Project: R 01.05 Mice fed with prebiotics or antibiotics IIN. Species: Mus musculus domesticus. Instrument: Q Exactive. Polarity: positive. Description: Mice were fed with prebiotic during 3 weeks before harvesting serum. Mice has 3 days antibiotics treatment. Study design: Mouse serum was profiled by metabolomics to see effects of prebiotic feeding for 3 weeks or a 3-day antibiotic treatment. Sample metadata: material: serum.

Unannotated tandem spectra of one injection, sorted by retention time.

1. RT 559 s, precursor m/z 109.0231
mz         INTENSITY
---------------------
67.055     999
68.051     677
68.959     494
72.938     670
81.071     439
105.043    416

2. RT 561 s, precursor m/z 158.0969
mz         INTENSITY
---------------------
55.935     71
72.045     34
76.934     34
78.998     109
97.008     592
106.993    368
112.076    49
112.113    36
117.960    37
120.024    78
125.003    839
130.009    89
141.019    68
148.019    142
158.097    999

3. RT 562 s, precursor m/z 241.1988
mz         INTENSITY
---------------------
57.071     50
62.075     32
69.071     33
75.027     439
92.101     33
93.037     999
115.058    58
116.053    215
200.202    110
220.194    36
223.189    33
241.198    293

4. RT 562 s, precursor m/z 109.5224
mz         INTENSITY
---------------------
72.938     999
87.005     853
103.088    424

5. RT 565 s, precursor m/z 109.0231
mz         INTENSITY
---------------------
67.055     885
68.050     999
69.022     737
72.938     632
87.005     492
90.948     588

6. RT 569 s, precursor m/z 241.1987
mz         INTENSITY
---------------------
57.071     36
68.958     47
75.027     384
93.037     999
115.058    49
116.053    202
136.910    34
200.202    102
213.167    36
241.199    308

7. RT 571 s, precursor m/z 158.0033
mz         INTENSITY
---------------------
55.935     46
56.050     43
58.066     32
78.998     161
95.087     39
97.008     654
106.993    465
112.076    55
120.024    104
125.003    999
130.008    130
141.019    70
148.019    169

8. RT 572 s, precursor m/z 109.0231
mz         INTENSITY
---------------------
67.055     946
68.050     435
70.943     515
72.938     999
81.070     607
87.005     513
91.902     393

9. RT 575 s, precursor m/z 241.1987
mz         INTENSITY
---------------------
55.055     55
57.071     31
67.055     38
68.957     51
75.027     398
81.001     31
81.071     30
93.037     999
115.058    36
116.053    160
164.039    30
200.203    47
241.199    244

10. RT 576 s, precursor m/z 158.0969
mz         INTENSITY
---------------------
55.935     56
56.050     52
58.066     32
78.998     126
97.008     521
106.993    392
112.076    26
112.113    33
113.024    30
117.960    33
120.024    103
125.003    838
128.951    26
130.008    92
130.065    28
131.082    27
141.018    98
148.019    161
158.097    999

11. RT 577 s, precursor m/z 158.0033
mz         INTENSITY
---------------------
55.935     44
58.066     31
78.998     170
97.008     732
106.993    454
112.076    44
117.960    33
120.024    99
125.003    999
130.008    133
141.018    38
148.019    211
158.003    35

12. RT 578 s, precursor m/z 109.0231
mz         INTENSITY
---------------------
67.055     999
68.050     568
69.964     332
72.938     767
81.071     442
87.005     884

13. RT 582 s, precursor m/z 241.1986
mz         INTENSITY
---------------------
55.055     44
57.071     61
62.990     43
75.027     417
93.037     999
108.064    38
109.994    31
115.058    70
116.053    220
120.064    30
200.201    87
213.168    45
241.199    286

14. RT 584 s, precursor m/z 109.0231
mz         INTENSITY
---------------------
67.055     999
68.051     597
70.943     501
72.938     567
101.889    417

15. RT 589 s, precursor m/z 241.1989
mz         INTENSITY
---------------------
62.991     34
69.071     32
75.027     400
93.037     999
95.086     37
116.053    155
140.900    30
200.201    66
241.198    247

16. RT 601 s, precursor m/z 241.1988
mz         INTENSITY
---------------------
55.055     48
75.027     454
93.037     999
115.058    32
116.053    182
200.202    77
213.169    36
241.199    341

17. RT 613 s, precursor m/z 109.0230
mz         INTENSITY
---------------------
67.055     784
68.050     654
72.938     800
81.071     411
87.005     999
90.949     513

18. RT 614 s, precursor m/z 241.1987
mz         INTENSITY
---------------------
55.055     35
75.027     419
93.037     999
115.058    36
116.053    182
200.202    45
241.199    275

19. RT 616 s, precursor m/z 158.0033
mz         INTENSITY
---------------------
53.040     34
55.935     80
57.071     37
58.066     47
78.998     151
97.008     737
106.993    516
110.891    34
112.113    36
115.965    38
120.024    71
125.003    999
130.008    170
141.019    36
148.019    258
158.004    49

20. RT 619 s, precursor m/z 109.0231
mz         INTENSITY
---------------------
67.055     851
68.050     885
72.938     999
87.005     533
90.948     451

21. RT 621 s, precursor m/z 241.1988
mz         INTENSITY
---------------------
75.027     344
81.070     39
93.037     999
115.058    42
116.053    217
200.202    45
241.199    224

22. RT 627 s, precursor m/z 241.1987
mz         INTENSITY
---------------------
55.055     31
57.071     39
69.071     48
75.027     448
81.071     30
93.037     999
115.058    76
116.053    242
200.201    161
213.167    34
241.198    261

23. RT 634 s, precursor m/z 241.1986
mz         INTENSITY
---------------------
57.071     57
62.991     36
75.027     411
88.076     48
93.037     999
115.059    36
116.053    222
200.201    290
241.199    267

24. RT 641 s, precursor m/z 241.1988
mz         INTENSITY
---------------------
57.071     49
67.055     40
69.071     42
75.027     422
93.037     999
109.102    39
115.058    57
116.053    229
174.168    31
200.202    217
241.199    281

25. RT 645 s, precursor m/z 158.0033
mz         INTENSITY
---------------------
55.935     50
76.934     39
78.998     182
85.946     31
86.097     40
97.008     728
102.014    34
106.993    438
117.960    62
120.024    77
125.003    999
130.008    216
130.066    39
138.022    34
141.019    82
148.019    230
153.891    35

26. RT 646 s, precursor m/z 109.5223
mz         INTENSITY
---------------------
61.898     568
72.938     999
90.948     793

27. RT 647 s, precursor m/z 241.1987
mz         INTENSITY
---------------------
67.055     36
75.027     421
81.070     40
93.037     999
115.058    80
116.053    249
200.202    135
213.167    31
241.199    302

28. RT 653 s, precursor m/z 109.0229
mz         INTENSITY
---------------------
67.055     930
68.050     575
72.938     999

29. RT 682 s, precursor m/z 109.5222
mz         INTENSITY
---------------------
51.560     386
55.887     447
61.704     446
62.870     519
72.938     556
87.005     672
92.179     438
96.724     999

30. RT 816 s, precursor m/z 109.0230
mz         INTENSITY
---------------------
67.055     498
68.050     736
72.938     999

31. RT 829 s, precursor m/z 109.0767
mz         INTENSITY
---------------------
68.050     60
70.943     29
72.938     58
90.948     24
109.077    999

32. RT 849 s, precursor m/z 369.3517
mz         INTENSITY
---------------------
55.055     245
57.071     164
67.055     302
69.071     209
71.087     79
79.055     151
81.071     504
83.086     189
85.102     27
91.055     127
93.070     178
95.086     420
97.102     97
105.070    202
107.086    175
109.102    300
111.117    41
119.086    136
121.101    111
123.117    98
133.101    113
135.117    189
137.132    35
145.101    27
147.117    358
149.133    78
159.117    31
161.133    206
163.148    44
175.149    90
189.163    52
201.164    34
203.180    53
215.179    53
217.195    28
369.351    999

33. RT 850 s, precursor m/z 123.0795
mz         INTENSITY
---------------------
59.240     947
61.880     879
69.390     993
74.453     893
78.454     916
84.223     999

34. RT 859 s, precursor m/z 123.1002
mz         INTENSITY
---------------------
80.058     11
83.061     28
88.868     9
123.100    999

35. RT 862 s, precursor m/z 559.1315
mz         INTENSITY
---------------------
79.915     13
86.866     13
119.053    13
297.234    15
301.040    13
338.359    15
380.073    15
534.651    16
559.132    999

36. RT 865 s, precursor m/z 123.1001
mz         INTENSITY
---------------------
69.037     13
80.058     8
82.053     9
82.066     12
83.061     20
123.100    999

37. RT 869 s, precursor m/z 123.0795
mz         INTENSITY
---------------------
82.053     859
83.061     999
87.900     470
112.041    487

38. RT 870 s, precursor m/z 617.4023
mz         INTENSITY
---------------------
67.055     102
95.086     118
109.102    42
177.089    49
183.063    106
579.265    34
617.403    999

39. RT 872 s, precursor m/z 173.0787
mz         INTENSITY
---------------------
56.051     69
58.066     127
86.097     184
100.113    87
102.055    113
118.065    82
132.081    123
145.097    117
156.872    53
173.079    999

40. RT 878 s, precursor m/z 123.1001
mz         INTENSITY
---------------------
75.971     6
79.055     7
80.058     9
81.918     6
82.053     7
83.061     20
108.077    6
110.032    6
123.100    999
